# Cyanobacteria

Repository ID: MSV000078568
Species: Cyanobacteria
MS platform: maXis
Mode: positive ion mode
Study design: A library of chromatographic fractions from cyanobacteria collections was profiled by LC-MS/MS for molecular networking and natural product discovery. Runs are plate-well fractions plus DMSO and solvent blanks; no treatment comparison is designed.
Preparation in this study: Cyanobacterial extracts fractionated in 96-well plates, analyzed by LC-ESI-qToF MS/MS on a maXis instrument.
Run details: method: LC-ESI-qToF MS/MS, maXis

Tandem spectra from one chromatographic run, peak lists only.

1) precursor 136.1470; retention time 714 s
m/z=62.017 | ab=9; m/z=62.058 | ab=8; m/z=93.926 | ab=11; m/z=99.116 | ab=11; m/z=104.045 | ab=16; m/z=106.063 | ab=29; m/z=107.071 | ab=16; m/z=116.129 | ab=11; m/z=120.079 | ab=17; m/z=120.103 | ab=9; m/z=121.087 | ab=100; m/z=122.095 | ab=14; m/z=134.089 | ab=11

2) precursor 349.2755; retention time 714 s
m/z=151.099 | ab=48; m/z=160.136 | ab=55; m/z=211.216 | ab=66; m/z=227.198 | ab=46; m/z=278.281 | ab=45; m/z=279.094 | ab=56; m/z=279.161 | ab=49; m/z=283.118 | ab=48; m/z=287.696 | ab=44; m/z=292.999 | ab=44; m/z=302.240 | ab=38; m/z=306.283 | ab=43; m/z=347.139 | ab=100; m/z=347.167 | ab=42

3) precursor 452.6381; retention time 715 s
m/z=215.109 | ab=100; m/z=217.101 | ab=81; m/z=227.949 | ab=79; m/z=242.290 | ab=90; m/z=249.938 | ab=83; m/z=258.276 | ab=92; m/z=259.278 | ab=75; m/z=369.141 | ab=79; m/z=371.167 | ab=81; m/z=383.025 | ab=75; m/z=393.209 | ab=81; m/z=410.382 | ab=75; m/z=414.265 | ab=77; m/z=419.738 | ab=92; m/z=450.202 | ab=73; m/z=450.286 | ab=83

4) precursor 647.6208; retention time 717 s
m/z=93.069 | ab=30; m/z=107.964 | ab=31; m/z=108.079 | ab=27; m/z=147.044 | ab=26; m/z=149.051 | ab=28; m/z=194.049 | ab=25; m/z=197.962 | ab=24; m/z=203.065 | ab=24; m/z=226.949 | ab=44; m/z=233.147 | ab=35; m/z=243.940 | ab=25; m/z=294.940 | ab=30; m/z=310.131 | ab=28; m/z=311.074 | ab=26; m/z=337.133 | ab=31; m/z=340.011 | ab=25; m/z=345.030 | ab=33; m/z=349.135 | ab=24; m/z=375.201 | ab=30; m/z=412.402 | ab=23; m/z=423.200 | ab=28; m/z=425.200 | ab=26; m/z=430.897 | ab=27; m/z=431.931 | ab=24; m/z=447.899 | ab=35; m/z=454.954 | ab=27; m/z=511.832 | ab=26; m/z=515.774 | ab=34; m/z=519.350 | ab=24; m/z=535.323 | ab=100; m/z=536.328 | ab=36; m/z=557.476 | ab=26; m/z=587.452 | ab=26; m/z=612.414 | ab=24; m/z=645.384 | ab=31; m/z=645.481 | ab=55

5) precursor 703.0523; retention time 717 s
m/z=158.960 | ab=34; m/z=176.976 | ab=7; m/z=216.921 | ab=7; m/z=226.950 | ab=100; m/z=226.977 | ab=12; m/z=227.953 | ab=6; m/z=243.938 | ab=7; m/z=257.113 | ab=9; m/z=259.130 | ab=8; m/z=265.966 | ab=8; m/z=272.110 | ab=9; m/z=294.938 | ab=15; m/z=297.010 | ab=6; m/z=304.147 | ab=6; m/z=335.134 | ab=7; m/z=362.929 | ab=25; m/z=385.961 | ab=6; m/z=394.874 | ab=7; m/z=426.278 | ab=11; m/z=430.911 | ab=80; m/z=431.907 | ab=21; m/z=432.918 | ab=7; m/z=491.281 | ab=7; m/z=496.933 | ab=7; m/z=498.897 | ab=16; m/z=536.005 | ab=7; m/z=566.894 | ab=24; m/z=639.396 | ab=6; m/z=643.498 | ab=7; m/z=665.034 | ab=8; m/z=665.547 | ab=8; m/z=670.474 | ab=7; m/z=699.753 | ab=7; m/z=701.006 | ab=7; m/z=701.369 | ab=10; m/z=701.534 | ab=53

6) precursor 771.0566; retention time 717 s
m/z=149.022 | ab=7; m/z=158.965 | ab=9; m/z=215.096 | ab=7; m/z=226.950 | ab=100; m/z=292.928 | ab=7; m/z=294.940 | ab=8; m/z=295.000 | ab=8; m/z=307.188 | ab=8; m/z=362.924 | ab=12; m/z=365.194 | ab=7; m/z=412.297 | ab=7; m/z=418.233 | ab=7; m/z=430.909 | ab=19; m/z=431.912 | ab=8; m/z=438.331 | ab=8; m/z=493.369 | ab=7; m/z=495.267 | ab=11; m/z=498.904 | ab=12; m/z=499.907 | ab=7; m/z=501.914 | ab=7; m/z=566.882 | ab=19; m/z=593.380 | ab=8; m/z=605.907 | ab=10; m/z=632.824 | ab=8; m/z=634.879 | ab=39; m/z=635.880 | ab=9; m/z=686.916 | ab=7; m/z=702.856 | ab=23; m/z=703.537 | ab=9; m/z=767.528 | ab=15; m/z=767.654 | ab=12; m/z=768.047 | ab=7; m/z=768.530 | ab=12; m/z=768.864 | ab=9; m/z=769.430 | ab=13; m/z=769.506 | ab=8

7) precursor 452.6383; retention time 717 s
m/z=216.924 | ab=45; m/z=231.046 | ab=68; m/z=242.283 | ab=59; m/z=293.178 | ab=65; m/z=316.099 | ab=47; m/z=317.051 | ab=51; m/z=328.721 | ab=58; m/z=357.226 | ab=59; m/z=385.180 | ab=100; m/z=386.133 | ab=56; m/z=393.208 | ab=55; m/z=410.852 | ab=53; m/z=450.201 | ab=41; m/z=450.285 | ab=42

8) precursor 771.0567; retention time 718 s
m/z=108.078 | ab=9; m/z=122.093 | ab=11; m/z=158.960 | ab=15; m/z=226.949 | ab=100; m/z=294.939 | ab=15; m/z=332.956 | ab=9; m/z=362.929 | ab=32; m/z=396.267 | ab=9; m/z=401.934 | ab=9; m/z=417.286 | ab=10; m/z=430.915 | ab=39; m/z=459.989 | ab=10; m/z=461.035 | ab=9; m/z=465.219 | ab=10; m/z=469.919 | ab=9; m/z=470.944 | ab=9; m/z=471.320 | ab=9; m/z=498.899 | ab=38; m/z=499.892 | ab=14; m/z=521.284 | ab=9; m/z=566.882 | ab=21; m/z=605.886 | ab=10; m/z=634.878 | ab=51; m/z=635.871 | ab=14; m/z=661.775 | ab=9; m/z=702.867 | ab=21; m/z=703.867 | ab=12; m/z=734.158 | ab=9; m/z=755.270 | ab=9; m/z=767.558 | ab=9; m/z=768.175 | ab=12; m/z=768.713 | ab=10; m/z=768.787 | ab=9; m/z=769.085 | ab=9; m/z=769.141 | ab=9; m/z=769.427 | ab=15

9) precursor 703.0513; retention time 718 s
m/z=158.963 | ab=55; m/z=159.970 | ab=9; m/z=163.037 | ab=12; m/z=175.068 | ab=9; m/z=184.888 | ab=10; m/z=226.950 | ab=100; m/z=227.957 | ab=9; m/z=231.192 | ab=9; m/z=294.941 | ab=17; m/z=302.111 | ab=9; m/z=305.259 | ab=10; m/z=309.984 | ab=9; m/z=322.174 | ab=9; m/z=329.129 | ab=9; m/z=356.080 | ab=9; m/z=362.928 | ab=42; m/z=363.303 | ab=10; m/z=363.930 | ab=10; m/z=364.932 | ab=9; m/z=418.283 | ab=9; m/z=426.272 | ab=26; m/z=430.915 | ab=69; m/z=431.911 | ab=20; m/z=432.910 | ab=14; m/z=445.224 | ab=10; m/z=498.896 | ab=29; m/z=566.890 | ab=24; m/z=570.918 | ab=9; m/z=597.138 | ab=9; m/z=639.397 | ab=9; m/z=647.429 | ab=9; m/z=700.530 | ab=15; m/z=701.377 | ab=20; m/z=701.416 | ab=12; m/z=701.470 | ab=24; m/z=701.532 | ab=62

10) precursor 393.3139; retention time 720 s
m/z=149.022 | ab=34; m/z=158.966 | ab=100; m/z=159.078 | ab=40; m/z=199.163 | ab=34; m/z=226.952 | ab=62; m/z=261.133 | ab=36; m/z=323.154 | ab=38; m/z=325.053 | ab=32; m/z=350.266 | ab=32; m/z=359.245 | ab=29; m/z=383.199 | ab=41; m/z=390.215 | ab=32; m/z=391.147 | ab=29; m/z=391.192 | ab=67

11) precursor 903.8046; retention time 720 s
m/z=158.959 | ab=24; m/z=177.165 | ab=12; m/z=207.106 | ab=12; m/z=226.951 | ab=100; m/z=227.953 | ab=10; m/z=239.095 | ab=10; m/z=268.956 | ab=10; m/z=270.977 | ab=9; m/z=282.268 | ab=12; m/z=291.886 | ab=10; m/z=294.937 | ab=13; m/z=296.106 | ab=10; m/z=302.139 | ab=11; m/z=350.162 | ab=10; m/z=362.933 | ab=24; m/z=363.926 | ab=10; m/z=396.426 | ab=11; m/z=421.921 | ab=11; m/z=430.910 | ab=30; m/z=465.228 | ab=12; m/z=537.237 | ab=10; m/z=566.891 | ab=15; m/z=626.420 | ab=10; m/z=634.871 | ab=36; m/z=660.313 | ab=10; m/z=702.855 | ab=29; m/z=736.852 | ab=10; m/z=741.906 | ab=12; m/z=744.727 | ab=11; m/z=770.853 | ab=14; m/z=838.824 | ab=12; m/z=839.553 | ab=10; m/z=899.712 | ab=10; m/z=901.519 | ab=10; m/z=901.755 | ab=12; m/z=902.142 | ab=11

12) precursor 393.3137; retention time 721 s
m/z=108.084 | ab=86; m/z=110.119 | ab=72; m/z=158.965 | ab=91; m/z=186.993 | ab=65; m/z=194.204 | ab=75; m/z=218.928 | ab=75; m/z=226.949 | ab=90; m/z=239.147 | ab=74; m/z=257.078 | ab=65; m/z=322.153 | ab=79; m/z=334.283 | ab=61; m/z=349.183 | ab=91; m/z=361.304 | ab=100; m/z=390.177 | ab=68; m/z=391.147 | ab=93; m/z=391.193 | ab=75; m/z=391.228 | ab=60; m/z=391.289 | ab=90

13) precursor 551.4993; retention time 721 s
m/z=174.135 | ab=35; m/z=183.096 | ab=28; m/z=198.212 | ab=31; m/z=243.950 | ab=30; m/z=244.124 | ab=29; m/z=272.049 | ab=30; m/z=281.299 | ab=26; m/z=282.315 | ab=28; m/z=282.977 | ab=26; m/z=296.109 | ab=27; m/z=298.305 | ab=26; m/z=304.978 | ab=37; m/z=314.104 | ab=32; m/z=327.227 | ab=33; m/z=362.924 | ab=26; m/z=367.270 | ab=29; m/z=401.940 | ab=28; m/z=430.915 | ab=45; m/z=464.528 | ab=29; m/z=466.228 | ab=26; m/z=469.922 | ab=28; m/z=481.257 | ab=100; m/z=482.317 | ab=35; m/z=484.312 | ab=37; m/z=487.294 | ab=28; m/z=493.790 | ab=36; m/z=506.526 | ab=33; m/z=508.543 | ab=55; m/z=508.606 | ab=28; m/z=509.486 | ab=32; m/z=535.348 | ab=26; m/z=548.405 | ab=33; m/z=548.605 | ab=28; m/z=549.229 | ab=30; m/z=549.487 | ab=26; m/z=549.561 | ab=35

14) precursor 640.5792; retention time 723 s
m/z=123.043 | ab=41; m/z=129.987 | ab=34; m/z=142.052 | ab=30; m/z=165.017 | ab=56; m/z=170.912 | ab=37; m/z=222.145 | ab=37; m/z=226.953 | ab=89; m/z=256.963 | ab=34; m/z=257.107 | ab=34; m/z=265.954 | ab=30; m/z=280.302 | ab=38; m/z=282.314 | ab=31; m/z=283.255 | ab=67; m/z=284.265 | ab=100; m/z=287.140 | ab=36; m/z=294.365 | ab=33; m/z=311.131 | ab=36; m/z=311.290 | ab=62; m/z=336.801 | ab=30; m/z=341.337 | ab=33; m/z=371.162 | ab=78; m/z=401.936 | ab=64; m/z=402.938 | ab=34; m/z=430.911 | ab=40; m/z=439.875 | ab=29; m/z=474.943 | ab=42; m/z=513.355 | ab=31; m/z=536.287 | ab=30; m/z=536.568 | ab=33; m/z=567.292 | ab=34; m/z=601.425 | ab=31; m/z=608.369 | ab=46; m/z=637.082 | ab=57; m/z=638.426 | ab=54; m/z=638.503 | ab=41; m/z=640.586 | ab=36

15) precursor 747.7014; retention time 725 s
m/z=107.964 | ab=20; m/z=155.102 | ab=20; m/z=158.966 | ab=20; m/z=159.073 | ab=19; m/z=161.089 | ab=17; m/z=164.078 | ab=18; m/z=187.086 | ab=25; m/z=223.097 | ab=17; m/z=226.951 | ab=49; m/z=233.080 | ab=19; m/z=233.117 | ab=26; m/z=251.091 | ab=100; m/z=269.100 | ab=19; m/z=270.109 | ab=19; m/z=289.240 | ab=19; m/z=411.147 | ab=17; m/z=447.901 | ab=20; m/z=447.962 | ab=22; m/z=463.234 | ab=17; m/z=469.930 | ab=17; m/z=549.276 | ab=17; m/z=555.365 | ab=22; m/z=575.348 | ab=23; m/z=598.836 | ab=18; m/z=609.798 | ab=19; m/z=609.832 | ab=17; m/z=631.405 | ab=17; m/z=632.415 | ab=17; m/z=635.374 | ab=31; m/z=683.447 | ab=39; m/z=687.479 | ab=27; m/z=688.494 | ab=31; m/z=743.521 | ab=24; m/z=744.529 | ab=27; m/z=744.831 | ab=23; m/z=745.838 | ab=24

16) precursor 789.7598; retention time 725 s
m/z=77.910 | ab=18; m/z=122.098 | ab=20; m/z=158.965 | ab=19; m/z=159.078 | ab=17; m/z=159.965 | ab=20; m/z=167.063 | ab=17; m/z=176.062 | ab=17; m/z=179.103 | ab=19; m/z=188.083 | ab=25; m/z=191.070 | ab=18; m/z=226.950 | ab=61; m/z=233.080 | ab=55; m/z=244.064 | ab=19; m/z=251.086 | ab=18; m/z=261.080 | ab=22; m/z=269.112 | ab=36; m/z=269.860 | ab=17; m/z=279.089 | ab=100; m/z=280.082 | ab=19; m/z=297.095 | ab=71; m/z=362.924 | ab=28; m/z=379.942 | ab=23; m/z=461.326 | ab=17; m/z=473.838 | ab=22; m/z=498.897 | ab=24; m/z=515.890 | ab=25; m/z=583.867 | ab=33; m/z=609.891 | ab=20; m/z=617.412 | ab=38; m/z=677.418 | ab=26; m/z=723.419 | ab=24; m/z=729.534 | ab=19; m/z=730.527 | ab=20; m/z=786.442 | ab=22; m/z=787.468 | ab=25; m/z=787.596 | ab=20

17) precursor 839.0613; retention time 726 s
m/z=131.058 | ab=7; m/z=152.996 | ab=6; m/z=158.963 | ab=13; m/z=165.089 | ab=5; m/z=200.955 | ab=6; m/z=209.038 | ab=7; m/z=226.952 | ab=100; m/z=242.925 | ab=6; m/z=243.025 | ab=5; m/z=245.111 | ab=6; m/z=265.965 | ab=10; m/z=270.983 | ab=6; m/z=279.091 | ab=6; m/z=297.100 | ab=7; m/z=335.945 | ab=6; m/z=348.184 | ab=6; m/z=360.975 | ab=6; m/z=362.933 | ab=29; m/z=397.188 | ab=6; m/z=417.280 | ab=5; m/z=430.917 | ab=25; m/z=431.920 | ab=12; m/z=435.854 | ab=7; m/z=498.899 | ab=6; m/z=517.857 | ab=6; m/z=534.373 | ab=5; m/z=566.892 | ab=32; m/z=567.908 | ab=7; m/z=595.298 | ab=6; m/z=634.883 | ab=15; m/z=639.884 | ab=8; m/z=702.871 | ab=22; m/z=704.874 | ab=8; m/z=771.468 | ab=8; m/z=771.540 | ab=11; m/z=774.549 | ab=7

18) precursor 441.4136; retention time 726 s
m/z=129.983 | ab=34; m/z=134.096 | ab=33; m/z=186.048 | ab=31; m/z=215.053 | ab=28; m/z=265.963 | ab=39; m/z=266.054 | ab=29; m/z=275.120 | ab=36; m/z=295.203 | ab=31; m/z=303.143 | ab=38; m/z=304.985 | ab=43; m/z=306.889 | ab=28; m/z=315.139 | ab=33; m/z=318.220 | ab=35; m/z=371.162 | ab=68; m/z=438.237 | ab=28; m/z=438.505 | ab=100; m/z=439.221 | ab=20; m/z=439.301 | ab=28; m/z=439.502 | ab=58

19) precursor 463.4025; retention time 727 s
m/z=129.985 | ab=11; m/z=155.142 | ab=12; m/z=158.967 | ab=32; m/z=181.948 | ab=11; m/z=189.081 | ab=11; m/z=226.951 | ab=100; m/z=243.937 | ab=12; m/z=256.960 | ab=11; m/z=293.182 | ab=12; m/z=294.946 | ab=11; m/z=315.106 | ab=13; m/z=327.871 | ab=13; m/z=328.909 | ab=11; m/z=371.280 | ab=11; m/z=377.197 | ab=12; m/z=385.172 | ab=11; m/z=385.285 | ab=11; m/z=393.206 | ab=42; m/z=395.104 | ab=11; m/z=397.310 | ab=13; m/z=398.242 | ab=15; m/z=419.318 | ab=18; m/z=420.413 | ab=10; m/z=425.217 | ab=13; m/z=425.246 | ab=12; m/z=460.292 | ab=14; m/z=461.166 | ab=33; m/z=461.236 | ab=14; m/z=461.287 | ab=29; m/z=461.401 | ab=11

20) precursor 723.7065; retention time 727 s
m/z=122.093 | ab=40; m/z=133.082 | ab=36; m/z=153.052 | ab=35; m/z=158.961 | ab=71; m/z=209.032 | ab=38; m/z=209.081 | ab=39; m/z=226.949 | ab=100; m/z=243.940 | ab=47; m/z=253.099 | ab=35; m/z=265.958 | ab=37; m/z=267.258 | ab=35; m/z=270.973 | ab=36; m/z=291.263 | ab=48; m/z=349.173 | ab=39; m/z=361.225 | ab=38; m/z=381.296 | ab=37; m/z=430.908 | ab=55; m/z=458.296 | ab=40; m/z=466.279 | ab=40; m/z=479.188 | ab=40; m/z=498.901 | ab=44; m/z=512.350 | ab=51; m/z=517.371 | ab=40; m/z=533.342 | ab=38; m/z=545.449 | ab=41; m/z=593.377 | ab=75; m/z=594.382 | ab=46; m/z=605.403 | ab=36; m/z=640.396 | ab=37; m/z=657.358 | ab=46; m/z=681.539 | ab=37; m/z=685.442 | ab=84; m/z=686.436 | ab=57; m/z=705.512 | ab=53; m/z=706.505 | ab=50; m/z=720.482 | ab=38

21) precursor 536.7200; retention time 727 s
m/z=63.970 | ab=28; m/z=107.960 | ab=29; m/z=129.987 | ab=56; m/z=139.039 | ab=32; m/z=158.962 | ab=30; m/z=177.111 | ab=32; m/z=184.072 | ab=29; m/z=226.951 | ab=100; m/z=239.793 | ab=30; m/z=265.961 | ab=81; m/z=267.990 | ab=44; m/z=282.317 | ab=30; m/z=284.333 | ab=38; m/z=287.112 | ab=29; m/z=287.159 | ab=30; m/z=334.970 | ab=29; m/z=337.126 | ab=30; m/z=354.374 | ab=32; m/z=371.161 | ab=35; m/z=401.932 | ab=41; m/z=415.273 | ab=29; m/z=419.223 | ab=35; m/z=454.263 | ab=38; m/z=467.272 | ab=37; m/z=469.332 | ab=36; m/z=470.340 | ab=38; m/z=472.794 | ab=38; m/z=481.264 | ab=30; m/z=492.558 | ab=36; m/z=502.222 | ab=36; m/z=507.309 | ab=41; m/z=508.533 | ab=29; m/z=533.829 | ab=35; m/z=534.350 | ab=35; m/z=534.569 | ab=32

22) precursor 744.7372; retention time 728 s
m/z=107.087 | ab=17; m/z=108.079 | ab=18; m/z=117.071 | ab=16; m/z=153.052 | ab=17; m/z=158.963 | ab=25; m/z=187.076 | ab=45; m/z=200.949 | ab=31; m/z=205.084 | ab=47; m/z=223.091 | ab=29; m/z=226.947 | ab=29; m/z=251.090 | ab=100; m/z=252.097 | ab=23; m/z=265.959 | ab=25; m/z=268.952 | ab=16; m/z=269.102 | ab=33; m/z=311.116 | ab=20; m/z=336.884 | ab=19; m/z=399.207 | ab=16; m/z=469.927 | ab=32; m/z=506.341 | ab=17; m/z=515.324 | ab=32; m/z=535.351 | ab=16; m/z=537.907 | ab=15; m/z=553.377 | ab=19; m/z=572.400 | ab=17; m/z=575.351 | ab=22; m/z=583.893 | ab=20; m/z=630.393 | ab=18; m/z=632.410 | ab=20; m/z=682.501 | ab=21; m/z=684.518 | ab=20; m/z=685.515 | ab=19; m/z=687.470 | ab=53; m/z=688.476 | ab=30; m/z=741.435 | ab=22; m/z=742.519 | ab=37

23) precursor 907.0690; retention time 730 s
m/z=115.074 | ab=9; m/z=135.003 | ab=9; m/z=150.061 | ab=8; m/z=158.962 | ab=12; m/z=226.951 | ab=100; m/z=227.949 | ab=8; m/z=228.264 | ab=7; m/z=238.108 | ab=9; m/z=239.095 | ab=8; m/z=268.969 | ab=8; m/z=278.147 | ab=8; m/z=282.221 | ab=7; m/z=294.938 | ab=12; m/z=362.923 | ab=20; m/z=420.239 | ab=8; m/z=430.916 | ab=12; m/z=438.491 | ab=8; m/z=447.899 | ab=10; m/z=472.276 | ab=8; m/z=498.897 | ab=14; m/z=500.943 | ab=9; m/z=508.584 | ab=7; m/z=537.934 | ab=9; m/z=566.882 | ab=15; m/z=566.910 | ab=10; m/z=595.482 | ab=7; m/z=634.873 | ab=25; m/z=702.875 | ab=17; m/z=737.824 | ab=9; m/z=770.843 | ab=11; m/z=772.500 | ab=8; m/z=836.896 | ab=7; m/z=838.590 | ab=8; m/z=903.565 | ab=17; m/z=904.579 | ab=15; m/z=905.504 | ab=11

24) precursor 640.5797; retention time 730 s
m/z=90.970 | ab=28; m/z=121.089 | ab=34; m/z=136.113 | ab=31; m/z=137.113 | ab=45; m/z=179.109 | ab=29; m/z=211.053 | ab=28; m/z=226.951 | ab=100; m/z=254.085 | ab=28; m/z=255.234 | ab=36; m/z=256.243 | ab=31; m/z=261.130 | ab=32; m/z=265.961 | ab=29; m/z=270.282 | ab=30; m/z=273.188 | ab=31; m/z=283.265 | ab=53; m/z=299.195 | ab=31; m/z=300.969 | ab=31; m/z=301.979 | ab=29; m/z=311.294 | ab=38; m/z=329.188 | ab=31; m/z=351.212 | ab=31; m/z=355.097 | ab=29; m/z=436.954 | ab=34; m/z=437.205 | ab=28; m/z=441.199 | ab=33; m/z=475.229 | ab=31; m/z=513.252 | ab=28; m/z=569.315 | ab=41; m/z=569.365 | ab=37; m/z=572.927 | ab=29; m/z=575.139 | ab=33; m/z=579.341 | ab=31; m/z=591.487 | ab=30; m/z=598.540 | ab=31; m/z=625.494 | ab=29; m/z=637.544 | ab=50

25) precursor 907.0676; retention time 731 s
m/z=87.921 | ab=11; m/z=110.075 | ab=11; m/z=111.039 | ab=10; m/z=158.964 | ab=34; m/z=209.038 | ab=11; m/z=226.951 | ab=100; m/z=229.139 | ab=8; m/z=283.265 | ab=9; m/z=294.931 | ab=13; m/z=304.974 | ab=10; m/z=309.277 | ab=9; m/z=320.869 | ab=10; m/z=355.073 | ab=16; m/z=362.928 | ab=32; m/z=362.977 | ab=11; m/z=407.155 | ab=9; m/z=430.917 | ab=13; m/z=433.306 | ab=9; m/z=452.518 | ab=10; m/z=494.568 | ab=13; m/z=498.898 | ab=23; m/z=566.884 | ab=22; m/z=598.895 | ab=10; m/z=603.481 | ab=9; m/z=631.831 | ab=10; m/z=634.885 | ab=37; m/z=636.900 | ab=11; m/z=668.853 | ab=9; m/z=702.864 | ab=29; m/z=703.524 | ab=10; m/z=770.848 | ab=21; m/z=838.825 | ab=12; m/z=881.021 | ab=11; m/z=902.047 | ab=9; m/z=903.579 | ab=30; m/z=904.582 | ab=21

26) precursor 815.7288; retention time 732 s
m/z=150.123 | ab=40; m/z=151.138 | ab=22; m/z=158.977 | ab=20; m/z=200.953 | ab=20; m/z=226.951 | ab=100; m/z=243.946 | ab=29; m/z=265.962 | ab=16; m/z=270.976 | ab=28; m/z=273.142 | ab=17; m/z=298.177 | ab=18; m/z=308.885 | ab=17; m/z=362.926 | ab=16; m/z=366.964 | ab=17; m/z=377.235 | ab=17; m/z=396.921 | ab=16; m/z=405.137 | ab=18; m/z=417.267 | ab=42; m/z=418.289 | ab=17; m/z=420.291 | ab=17; m/z=449.263 | ab=17; m/z=456.849 | ab=16; m/z=529.388 | ab=16; m/z=538.296 | ab=29; m/z=539.320 | ab=31; m/z=581.987 | ab=17; m/z=603.128 | ab=16; m/z=641.514 | ab=16; m/z=703.504 | ab=16; m/z=745.572 | ab=19; m/z=786.086 | ab=18; m/z=811.552 | ab=28; m/z=812.582 | ab=30; m/z=812.695 | ab=19; m/z=813.511 | ab=19; m/z=813.598 | ab=19; m/z=813.726 | ab=16

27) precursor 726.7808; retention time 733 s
m/z=156.994 | ab=23; m/z=176.035 | ab=21; m/z=181.049 | ab=38; m/z=216.918 | ab=31; m/z=226.951 | ab=48; m/z=235.059 | ab=27; m/z=235.099 | ab=26; m/z=237.163 | ab=21; m/z=253.067 | ab=49; m/z=335.236 | ab=23; m/z=337.850 | ab=22; m/z=353.092 | ab=19; m/z=385.227 | ab=21; m/z=387.934 | ab=19; m/z=419.211 | ab=22; m/z=439.276 | ab=57; m/z=447.936 | ab=24; m/z=494.988 | ab=21; m/z=499.296 | ab=19; m/z=525.307 | ab=19; m/z=556.983 | ab=19; m/z=582.059 | ab=19; m/z=593.368 | ab=19; m/z=639.957 | ab=19; m/z=641.302 | ab=20; m/z=643.491 | ab=21; m/z=644.925 | ab=19; m/z=685.434 | ab=100; m/z=686.445 | ab=80; m/z=687.437 | ab=24; m/z=706.813 | ab=23; m/z=719.876 | ab=19; m/z=723.532 | ab=32; m/z=723.663 | ab=19; m/z=724.514 | ab=30; m/z=725.147 | ab=24

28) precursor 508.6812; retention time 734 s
m/z=88.074 | ab=27; m/z=98.108 | ab=30; m/z=116.103 | ab=25; m/z=127.037 | ab=27; m/z=177.111 | ab=25; m/z=199.095 | ab=23; m/z=200.950 | ab=22; m/z=226.967 | ab=22; m/z=227.963 | ab=22; m/z=243.123 | ab=28; m/z=254.280 | ab=46; m/z=256.261 | ab=100; m/z=257.262 | ab=46; m/z=270.269 | ab=22; m/z=284.293 | ab=40; m/z=301.906 | ab=23; m/z=304.963 | ab=24; m/z=305.165 | ab=27; m/z=313.332 | ab=42; m/z=335.951 | ab=24; m/z=342.319 | ab=22; m/z=354.367 | ab=24; m/z=362.927 | ab=25; m/z=366.381 | ab=25; m/z=372.155 | ab=23; m/z=401.285 | ab=22; m/z=437.234 | ab=30; m/z=439.154 | ab=27; m/z=442.297 | ab=27; m/z=471.098 | ab=32; m/z=474.292 | ab=22; m/z=486.191 | ab=22; m/z=505.504 | ab=29; m/z=505.550 | ab=23; m/z=505.585 | ab=23; m/z=506.328 | ab=24

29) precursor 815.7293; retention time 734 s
m/z=150.127 | ab=30; m/z=158.962 | ab=32; m/z=200.958 | ab=30; m/z=226.947 | ab=100; m/z=251.149 | ab=37; m/z=270.973 | ab=49; m/z=281.936 | ab=36; m/z=311.254 | ab=30; m/z=318.957 | ab=27; m/z=322.267 | ab=34; m/z=333.185 | ab=29; m/z=338.150 | ab=26; m/z=353.153 | ab=26; m/z=362.938 | ab=30; m/z=368.964 | ab=30; m/z=417.279 | ab=51; m/z=419.288 | ab=26; m/z=430.912 | ab=34; m/z=447.912 | ab=32; m/z=455.315 | ab=27; m/z=474.944 | ab=26; m/z=481.207 | ab=47; m/z=488.863 | ab=27; m/z=498.893 | ab=26; m/z=538.293 | ab=41; m/z=539.299 | ab=40; m/z=548.972 | ab=26; m/z=593.836 | ab=35; m/z=610.908 | ab=26; m/z=617.407 | ab=30; m/z=649.425 | ab=28; m/z=661.478 | ab=31; m/z=676.681 | ab=27; m/z=751.528 | ab=26; m/z=812.610 | ab=32; m/z=812.655 | ab=34

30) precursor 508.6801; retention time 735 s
m/z=133.084 | ab=26; m/z=158.967 | ab=24; m/z=196.864 | ab=24; m/z=220.021 | ab=25; m/z=226.953 | ab=35; m/z=248.781 | ab=22; m/z=254.282 | ab=26; m/z=256.263 | ab=100; m/z=256.300 | ab=38; m/z=257.273 | ab=30; m/z=284.297 | ab=65; m/z=297.302 | ab=28; m/z=318.283 | ab=24; m/z=336.896 | ab=24; m/z=349.187 | ab=26; m/z=349.808 | ab=24; m/z=352.336 | ab=23; m/z=363.812 | ab=30; m/z=371.837 | ab=29; m/z=381.192 | ab=39; m/z=382.183 | ab=26; m/z=382.413 | ab=23; m/z=421.235 | ab=23; m/z=437.227 | ab=32; m/z=439.151 | ab=26; m/z=441.296 | ab=58; m/z=465.335 | ab=24; m/z=468.978 | ab=22; m/z=469.347 | ab=42; m/z=496.810 | ab=22; m/z=505.518 | ab=30; m/z=506.352 | ab=25; m/z=506.525 | ab=62; m/z=506.832 | ab=27
